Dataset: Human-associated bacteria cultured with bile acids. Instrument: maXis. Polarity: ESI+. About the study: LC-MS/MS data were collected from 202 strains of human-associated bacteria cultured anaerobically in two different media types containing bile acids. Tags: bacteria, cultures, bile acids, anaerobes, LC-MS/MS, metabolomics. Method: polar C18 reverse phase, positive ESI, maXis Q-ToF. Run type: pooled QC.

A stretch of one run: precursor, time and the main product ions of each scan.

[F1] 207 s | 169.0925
84.9578 / 999, 98.0607 / 235, 125.0003 / 115, 117.0015 / 103, 128.9338 / 103, 82.9799 / 93, 141.0992 / 78, 102.9689 / 76, 104.0582 / 76, 152.0328 / 61

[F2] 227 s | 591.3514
278.1898 / 999, 279.1933 / 189, 233.1335 / 137, 105.0689 / 36

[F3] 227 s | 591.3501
278.1916 / 999, 279.1947 / 191, 233.1323 / 113, 171.0811 / 66, 316.1207 / 63, 280.1970 / 56, 396.9661 / 55, 268.9024 / 54, 335.8404 / 54, 234.1368 / 52

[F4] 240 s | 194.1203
135.0439 / 999, 107.0478 / 829, 136.0462 / 163, 168.9044 / 103, 116.9633 / 79, 91.0524 / 76, 108.0496 / 76, 185.8814 / 70, 119.0782 / 68, 78.0325 / 66

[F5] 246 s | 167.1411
84.9587 / 999, 102.9697 / 251, 120.0793 / 225, 77.0362 / 130, 125.9859 / 78, 98.9790 / 61, 86.9542 / 53, 90.9021 / 53, 83.0830 / 46, 98.0603 / 40

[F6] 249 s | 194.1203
135.0434 / 999, 107.0479 / 920, 194.1179 / 222, 84.9595 / 119, 105.0695 / 96, 80.9929 / 91, 95.0474 / 86, 177.1406 / 84, 137.0494 / 70, 152.0880 / 70

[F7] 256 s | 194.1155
135.0438 / 999, 107.0482 / 467, 194.1195 / 118, 79.0522 / 97, 124.1140 / 76, 185.0878 / 73, 110.0245 / 70, 130.9989 / 70, 84.9606 / 67, 98.0597 / 66

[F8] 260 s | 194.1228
107.0478 / 999, 135.0432 / 786, 169.1353 / 143, 134.8372 / 126, 131.0018 / 89, 98.0595 / 80, 101.9334 / 80, 134.9072 / 70, 84.9576 / 63, 118.9261 / 51

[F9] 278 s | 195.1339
135.0441 / 999, 107.0480 / 779, 77.0352 / 203, 84.9584 / 162, 79.0533 / 98, 118.0781 / 96, 137.0516 / 94, 120.0826 / 92, 108.0514 / 90, 126.9873 / 87

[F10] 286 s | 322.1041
322.1074 / 999, 84.9594 / 279, 167.0765 / 98, 87.0524 / 94, 175.0274 / 92, 198.0984 / 92, 223.0164 / 89, 308.8623 / 87, 160.0007 / 85, 302.0767 / 85

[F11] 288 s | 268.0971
268.0946 / 999, 184.1106 / 413, 212.1090 / 271, 105.0723 / 73, 159.0230 / 71, 146.9703 / 67, 92.0537 / 64, 194.9086 / 64, 199.9981 / 56, 206.9272 / 56

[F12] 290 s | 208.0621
197.0561 / 999, 184.1112 / 972, 134.9816 / 766, 80.9439 / 684, 125.0033 / 630, 167.0257 / 630, 84.9580 / 547, 86.0936 / 547, 88.9902 / 547, 102.9683 / 534

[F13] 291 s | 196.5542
108.0534 / 999, 135.0438 / 923, 147.9888 / 835, 163.9396 / 771, 107.0485 / 619, 98.0594 / 531, 130.9627 / 506, 140.9519 / 506, 169.1384 / 506, 125.0003 / 493

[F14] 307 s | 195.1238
135.0435 / 999, 107.0501 / 668, 165.1354 / 135, 177.1006 / 122, 124.9938 / 108, 174.9591 / 101, 137.0519 / 87, 99.0626 / 83, 131.0028 / 81, 142.9517 / 81

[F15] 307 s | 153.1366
153.1386 / 999, 96.0811 / 131, 82.0658 / 126, 80.0510 / 119, 125.1082 / 117, 86.9941 / 114, 110.0348 / 92, 84.9566 / 90, 121.0771 / 87, 112.0973 / 83

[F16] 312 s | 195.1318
135.0431 / 999, 107.0488 / 437, 136.0462 / 102, 99.0425 / 70, 161.9540 / 70, 154.0685 / 67, 109.0567 / 65, 156.0344 / 62, 91.0561 / 61, 98.0589 / 61

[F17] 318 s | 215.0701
84.9598 / 999, 204.0685 / 846, 191.0585 / 694, 134.0418 / 670, 170.1049 / 529, 190.0500 / 529, 207.0980 / 529, 176.1167 / 517, 193.0204 / 505, 135.9288 / 458

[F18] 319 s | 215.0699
84.9578 / 999, 103.0066 / 696, 190.0468 / 683, 149.9414 / 557, 185.1176 / 512, 212.1033 / 480, 97.9906 / 386, 184.1051 / 348, 204.0763 / 348, 131.9274 / 335

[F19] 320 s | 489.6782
342.1175 / 999, 333.1126 / 363, 328.1022 / 301, 489.6783 / 125, 314.0871 / 108, 343.1195 / 101, 268.0969 / 89, 319.0975 / 86, 334.1151 / 41, 329.1057 / 32

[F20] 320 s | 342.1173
268.0971 / 999, 342.1192 / 235, 328.1007 / 206, 269.1011 / 180, 319.1011 / 172, 314.0872 / 167, 334.1034 / 100, 333.1143 / 93, 340.1316 / 84, 276.0860 / 80

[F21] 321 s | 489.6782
342.1175 / 999, 328.1022 / 388, 333.1129 / 365, 268.0977 / 135, 314.0870 / 132, 489.6788 / 112, 343.1208 / 111, 319.0970 / 103, 334.1140 / 39, 329.1056 / 31

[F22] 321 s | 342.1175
268.0970 / 999, 342.1170 / 445, 328.1009 / 214, 269.1006 / 186, 340.1272 / 98, 314.0870 / 90, 333.1158 / 87, 319.0970 / 78, 286.1051 / 75, 334.1011 / 59

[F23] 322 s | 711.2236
416.1022 / 999, 398.0914 / 678, 417.1046 / 211, 336.1223 / 159, 399.0940 / 143, 337.1230 / 41, 400.0964 / 36, 418.1113 / 32, 388.0720 / 30

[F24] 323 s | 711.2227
416.1026 / 999, 398.0920 / 708, 417.1059 / 210, 336.1199 / 167, 399.0940 / 145, 388.0716 / 51, 418.1034 / 44, 337.1249 / 38, 334.0957 / 31

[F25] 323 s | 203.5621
84.9945 / 999, 184.1077 / 629, 173.9662 / 589, 141.0706 / 529, 199.0461 / 529, 126.0547 / 500, 103.0050 / 480, 139.0268 / 410, 185.1147 / 370, 185.9111 / 340

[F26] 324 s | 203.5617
84.9945 / 999, 103.0057 / 781, 121.0171 / 402, 184.1075 / 268, 199.0540 / 222, 201.0546 / 176, 195.0612 / 145, 164.9724 / 115

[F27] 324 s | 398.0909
334.0975 / 999, 316.0847 / 793, 398.0941 / 652, 298.0749 / 513, 268.0986 / 451, 276.0919 / 431, 280.0642 / 408, 336.1197 / 268, 258.0797 / 255, 294.1017 / 245

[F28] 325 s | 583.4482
270.3153 / 999, 271.3188 / 217, 336.1220 / 100, 230.9107 / 37, 428.8232 / 34

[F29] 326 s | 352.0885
268.0951 / 999, 342.1173 / 380, 314.0868 / 271, 328.1027 / 239, 269.1006 / 159, 316.0832 / 143, 298.0724 / 137, 333.1155 / 115, 319.0989 / 111, 334.0962 / 94

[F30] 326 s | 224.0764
155.9748 / 999, 176.9797 / 586, 84.9897 / 551, 91.0527 / 456, 212.1080 / 456, 130.9721 / 396, 131.0019 / 388, 96.9369 / 362, 164.0868 / 336, 112.9511 / 327

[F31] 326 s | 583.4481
270.3136 / 999, 271.3161 / 257, 336.1274 / 134, 456.8992 / 54, 380.8830 / 48, 334.9206 / 42, 262.9171 / 41, 288.9668 / 37, 558.0375 / 37, 413.6833 / 36

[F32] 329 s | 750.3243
336.1197 / 999, 337.1238 / 157, 437.1945 / 157, 308.0873 / 49, 575.8256 / 42, 418.9036 / 41, 391.0454 / 40, 519.7889 / 40, 377.1443 / 38, 584.9715 / 37

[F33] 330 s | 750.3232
336.1211 / 999, 437.1949 / 163, 337.1234 / 156, 438.2017 / 62

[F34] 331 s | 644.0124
336.1221 / 999, 80.9484 / 188, 210.0572 / 139, 320.8450 / 116, 206.9307 / 99, 268.0808 / 99, 423.9401 / 97, 163.0326 / 89, 437.2588 / 89, 644.0132 / 89

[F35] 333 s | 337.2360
308.0872 / 999, 337.2380 / 236, 309.0926 / 168, 127.0364 / 145, 220.9526 / 117, 304.0453 / 117, 176.8945 / 107, 146.9973 / 104, 263.9322 / 104, 267.0989 / 102

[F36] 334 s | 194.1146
135.0440 / 999, 107.0488 / 447, 95.0469 / 139, 149.0542 / 80, 150.0117 / 80, 129.9802 / 74, 97.9918 / 72, 105.0688 / 72, 119.9597 / 72, 126.9715 / 70

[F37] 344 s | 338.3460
336.1193 / 999, 308.0897 / 136, 338.3475 / 121, 273.0187 / 84, 195.8691 / 76, 255.0869 / 74, 83.0877 / 73, 198.9702 / 73, 136.9183 / 70, 221.9982 / 70

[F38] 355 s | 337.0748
83.0844 / 999, 121.1003 / 962, 308.0885 / 925, 227.1512 / 789, 97.0642 / 666, 100.0736 / 629, 206.0089 / 592, 333.1369 / 592, 292.0533 / 580, 281.1351 / 567

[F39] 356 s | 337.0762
121.1003 / 999, 83.0838 / 960, 173.0023 / 727, 337.0735 / 675, 93.0684 / 597, 308.0836 / 584, 126.1267 / 558, 163.1421 / 558, 114.0888 / 545, 262.9438 / 545

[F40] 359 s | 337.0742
205.2013 / 999, 83.0832 / 936, 95.0827 / 735, 82.9443 / 490, 135.1249 / 463, 164.9275 / 445, 128.1052 / 408, 308.0861 / 408, 149.1331 / 400, 226.9612 / 400

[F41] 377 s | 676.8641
200.9532 / 999, 336.1206 / 180, 461.8905 / 127, 636.9565 / 122, 232.9074 / 117, 165.0857 / 107, 508.2718 / 107, 367.7582 / 105, 336.9269 / 102, 337.0747 / 102

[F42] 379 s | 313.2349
268.0973 / 999, 313.2325 / 200, 207.1394 / 92, 126.0183 / 90, 109.0639 / 84, 102.0867 / 56, 110.8830 / 56, 194.8621 / 50, 176.1435 / 49, 272.9192 / 49

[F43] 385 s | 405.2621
405.2617 / 999, 293.1318 / 108, 111.0392 / 61, 280.9447 / 58, 283.2508 / 56, 184.8922 / 53, 201.1029 / 51, 245.1288 / 51, 292.1322 / 45, 231.9693 / 42

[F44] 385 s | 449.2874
449.2903 / 999, 158.9644 / 189, 128.9512 / 77, 144.0392 / 71, 140.0684 / 70, 330.2015 / 66, 194.9326 / 64, 429.3013 / 56, 243.9414 / 54, 431.2827 / 54

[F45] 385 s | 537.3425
537.3445 / 999, 200.9502 / 192, 166.9265 / 114, 263.0195 / 73, 111.0387 / 70, 358.8321 / 61, 469.8225 / 56, 496.8431 / 56, 535.3224 / 53, 131.1190 / 50

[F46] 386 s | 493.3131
493.3142 / 999, 90.9777 / 100, 490.1639 / 72, 204.9088 / 65, 140.0627 / 59, 182.0918 / 57, 218.9736 / 57, 334.1454 / 54, 429.1650 / 51, 293.2151 / 50

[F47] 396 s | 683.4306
683.4333 / 999, 359.0269 / 283, 200.9578 / 118, 264.9260 / 104, 293.1843 / 102, 345.2364 / 98, 216.9445 / 92, 345.0978 / 92, 355.2693 / 92, 326.9113 / 83

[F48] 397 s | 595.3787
595.3818 / 999, 184.8900 / 186, 262.8739 / 167, 158.9712 / 122, 252.8796 / 122, 312.3293 / 114, 200.9545 / 107, 226.9577 / 101, 531.8431 / 97, 222.0532 / 87

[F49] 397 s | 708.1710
708.1669 / 999, 347.7896 / 130, 205.0118 / 124, 437.0000 / 102, 363.8481 / 100, 693.1787 / 95, 124.0828 / 93, 617.0277 / 89, 661.2141 / 89, 90.9774 / 87

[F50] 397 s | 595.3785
595.3862 / 999, 184.8867 / 187, 420.0457 / 135, 200.9548 / 130, 344.8021 / 123, 163.0282 / 107, 207.0402 / 107, 136.0236 / 101, 311.2884 / 98, 346.7841 / 98

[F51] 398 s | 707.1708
707.1694 / 999, 226.9518 / 85, 336.9283 / 59, 90.9744 / 54, 401.0472 / 54, 705.4092 / 54, 437.2707 / 52, 284.8300 / 44, 363.9312 / 40, 190.9295 / 37

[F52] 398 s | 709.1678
707.1707 / 999, 709.1649 / 578, 707.4934 / 398, 200.9546 / 122, 90.9752 / 100, 336.9275 / 86, 326.9886 / 69, 207.1084 / 54, 474.4837 / 54, 104.1082 / 53

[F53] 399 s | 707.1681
707.1721 / 999, 226.9548 / 148, 336.9243 / 70, 362.9209 / 57, 158.9611 / 43, 503.1784 / 37, 360.0312 / 35, 368.8874 / 34, 294.9238 / 33, 545.1135 / 33

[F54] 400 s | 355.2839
355.2817 / 999, 115.0572 / 295, 90.9762 / 270, 184.8867 / 210, 101.0414 / 198, 119.0534 / 193, 95.0174 / 168, 96.9932 / 165, 160.0894 / 145, 145.0691 / 130

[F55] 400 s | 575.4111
575.4136 / 999, 379.9232 / 116, 346.7896 / 112, 309.3058 / 106, 256.2580 / 95, 295.9368 / 91, 518.3580 / 91, 135.1135 / 85, 90.9763 / 83, 200.9515 / 75

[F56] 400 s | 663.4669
663.4628 / 999, 359.0273 / 188, 252.8842 / 144, 320.8609 / 106, 174.9590 / 99, 613.2516 / 97, 528.2740 / 93, 331.1835 / 87, 344.2204 / 85, 420.8984 / 85

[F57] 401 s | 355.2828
355.2808 / 999, 90.9778 / 165, 133.0688 / 162, 115.0555 / 159, 151.0818 / 134, 95.0138 / 122, 270.2274 / 99, 137.0619 / 92, 175.1183 / 70, 272.0198 / 67

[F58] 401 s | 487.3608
487.3607 / 999, 283.2612 / 149, 228.2314 / 104, 284.8163 / 103, 256.2599 / 74, 427.2939 / 67, 200.9521 / 62, 311.3002 / 57, 485.4775 / 54, 200.1966 / 53

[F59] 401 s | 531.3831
531.3896 / 999, 226.9516 / 99, 200.9517 / 96, 140.1429 / 73, 158.9631 / 72, 193.0209 / 57, 515.2660 / 52, 182.8964 / 45, 252.8762 / 40, 477.2106 / 40

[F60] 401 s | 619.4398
540.0057 / 999, 619.4404 / 563, 477.9887 / 397, 558.0145 / 240, 475.9904 / 226, 393.9675 / 217, 541.0021 / 183, 455.9889 / 166, 331.9548 / 166, 415.9774 / 144

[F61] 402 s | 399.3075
399.3093 / 999, 133.0976 / 39, 123.1112 / 37, 360.3129 / 35, 397.3335 / 32, 118.9709 / 27, 115.9598 / 26, 128.9540 / 25, 215.9908 / 25, 344.2397 / 24

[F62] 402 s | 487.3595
487.3611 / 999, 228.2348 / 101, 484.4706 / 82, 90.9763 / 55, 128.9533 / 36, 216.9177 / 35, 185.8815 / 32, 200.2038 / 31, 256.2749 / 28, 269.1320 / 28

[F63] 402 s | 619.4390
540.0099 / 999, 477.9887 / 462, 619.4418 / 329, 558.0186 / 324, 475.9888 / 191, 393.9655 / 189, 415.9687 / 181, 455.9858 / 168, 413.9775 / 142, 331.9559 / 134

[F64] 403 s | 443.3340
443.3354 / 999, 101.0629 / 48, 146.9130 / 46, 441.3210 / 43, 147.0530 / 42, 218.1628 / 39, 90.9747 / 36, 221.1555 / 34, 130.9685 / 32, 132.0543 / 29

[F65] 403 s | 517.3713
517.3697 / 999, 184.8887 / 209, 128.9535 / 112, 175.0348 / 81, 198.9552 / 80, 277.1750 / 78, 515.4086 / 69, 198.1286 / 67, 260.9973 / 67, 217.0814 / 61

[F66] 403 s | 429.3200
429.3176 / 999, 158.9651 / 732, 90.9768 / 687, 226.9505 / 401, 149.0468 / 120, 81.0665 / 85, 427.2311 / 82, 427.3112 / 77, 156.9870 / 72, 427.1930 / 69

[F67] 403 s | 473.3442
473.3470 / 999, 200.9510 / 515, 184.8898 / 168, 90.9789 / 115, 427.2757 / 96, 356.1051 / 94, 185.8942 / 92, 289.0978 / 88, 195.1007 / 86, 135.0028 / 78

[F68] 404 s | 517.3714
517.3727 / 999, 128.9514 / 192, 253.8783 / 129, 315.1988 / 126, 120.9867 / 121, 284.2668 / 121, 311.9951 / 121, 449.2825 / 118, 514.5022 / 116, 139.0993 / 100

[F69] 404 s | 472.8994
200.9504 / 999, 346.8021 / 97, 215.0087 / 92, 128.9464 / 88, 220.1769 / 76, 429.3192 / 76, 184.8814 / 72, 437.2426 / 68, 95.0836 / 67, 471.3212 / 63

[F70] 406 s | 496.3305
90.9760 / 999, 158.9640 / 850, 226.9500 / 705, 496.3256 / 430, 184.8864 / 136, 180.9681 / 129, 427.3055 / 107, 494.3869 / 97, 354.0205 / 87, 493.3106 / 87

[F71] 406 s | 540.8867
200.9519 / 999, 311.2909 / 202, 184.8867 / 197, 283.2585 / 178, 284.2978 / 160, 226.8745 / 109, 226.9502 / 105, 294.8607 / 97, 235.0947 / 81, 88.0745 / 78

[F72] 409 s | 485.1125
485.1158 / 999, 283.2601 / 73, 228.2267 / 56, 193.0442 / 51, 228.0479 / 49, 210.0495 / 47, 214.9904 / 45, 138.0522 / 43, 261.1360 / 43, 129.9551 / 41

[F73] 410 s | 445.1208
443.3343 / 999, 128.9517 / 212, 158.9629 / 130, 107.0855 / 84, 304.8618 / 75, 285.0025 / 73, 140.9708 / 70, 145.0998 / 70, 149.0513 / 67, 242.8468 / 67

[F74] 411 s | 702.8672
226.9501 / 999, 227.9612 / 242, 362.9263 / 184, 158.9642 / 167, 294.8705 / 128, 90.9756 / 123, 655.4371 / 85, 379.2537 / 80, 440.3890 / 77, 228.9543 / 70

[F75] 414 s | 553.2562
553.2578 / 999, 550.6259 / 104, 419.1926 / 97, 551.6296 / 92, 447.2808 / 90, 385.9769 / 76, 140.0641 / 69, 226.8767 / 66, 291.2407 / 65, 352.7917 / 60

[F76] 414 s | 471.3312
471.3327 / 999, 200.9493 / 573, 313.0663 / 87, 304.8583 / 84, 184.1673 / 71, 179.0169 / 62, 201.9525 / 60, 338.9323 / 58, 128.9531 / 55, 182.8889 / 47

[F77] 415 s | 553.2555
553.2557 / 999, 551.6323 / 109, 285.1120 / 79, 550.6298 / 77, 264.9342 / 75, 226.9597 / 53, 527.9493 / 51, 184.8906 / 49, 550.5240 / 49, 387.2268 / 42

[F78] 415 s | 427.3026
427.3041 / 999, 90.9763 / 599, 158.9630 / 441, 189.0155 / 76, 226.9512 / 57, 301.1374 / 56, 307.1263 / 56, 425.2952 / 52, 171.0478 / 48, 375.1581 / 48

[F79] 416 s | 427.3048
427.3015 / 999, 158.9632 / 603, 90.9759 / 508, 425.2881 / 138, 123.0398 / 133, 184.8901 / 102, 108.9861 / 89, 251.1794 / 68, 312.3053 / 59, 154.9831 / 57

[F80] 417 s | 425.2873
425.2907 / 999, 90.9781 / 294, 357.1490 / 223, 423.2733 / 223, 423.1929 / 211, 184.8916 / 193, 119.0836 / 178, 315.1176 / 134, 207.1005 / 125, 369.1371 / 122

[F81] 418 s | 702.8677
226.9514 / 999, 294.8646 / 129, 362.9214 / 108, 90.9750 / 80, 158.9634 / 68, 430.9152 / 57, 200.9504 / 43, 226.8779 / 40, 498.9135 / 36, 688.9811 / 36

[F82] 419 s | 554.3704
554.3667 / 999, 90.9747 / 436, 216.9200 / 372, 226.9499 / 362, 200.9501 / 311, 158.9643 / 179, 242.2486 / 137, 404.2650 / 135, 551.3916 / 127, 445.7825 / 125

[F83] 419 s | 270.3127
270.3167 / 999, 186.2200 / 281, 254.2444 / 83, 158.1484 / 62, 230.1376 / 59, 108.0448 / 54, 188.0900 / 47, 200.1151 / 42, 210.1643 / 41, 268.3350 / 41

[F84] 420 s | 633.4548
633.4539 / 999, 226.9508 / 867, 158.9628 / 376, 294.8621 / 172, 90.9757 / 146, 362.9228 / 133, 362.8422 / 80, 227.9495 / 71, 631.3787 / 62, 431.3228 / 56

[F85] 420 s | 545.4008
545.4022 / 999, 226.8732 / 131, 256.2632 / 82, 294.8652 / 79, 542.5546 / 72, 182.8976 / 58, 254.8814 / 55, 210.1875 / 49, 543.3870 / 45, 253.8738 / 43

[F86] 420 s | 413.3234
413.3247 / 999, 107.9649 / 90, 122.0060 / 86, 355.1626 / 82, 83.0219 / 73, 285.8223 / 71, 247.1533 / 66, 90.9768 / 64, 372.1173 / 53, 353.1899 / 46

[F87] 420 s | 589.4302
589.4253 / 999, 252.8792 / 166, 320.8576 / 95, 184.8858 / 75, 119.0841 / 52, 357.1627 / 52, 382.0205 / 52, 250.8752 / 49, 121.0598 / 48, 200.9537 / 47

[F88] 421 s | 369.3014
369.3019 / 999, 184.8896 / 152, 267.0067 / 81, 283.2376 / 77, 164.9180 / 71, 93.0315 / 60, 186.9977 / 52, 214.0725 / 49, 367.2951 / 41, 351.1769 / 37
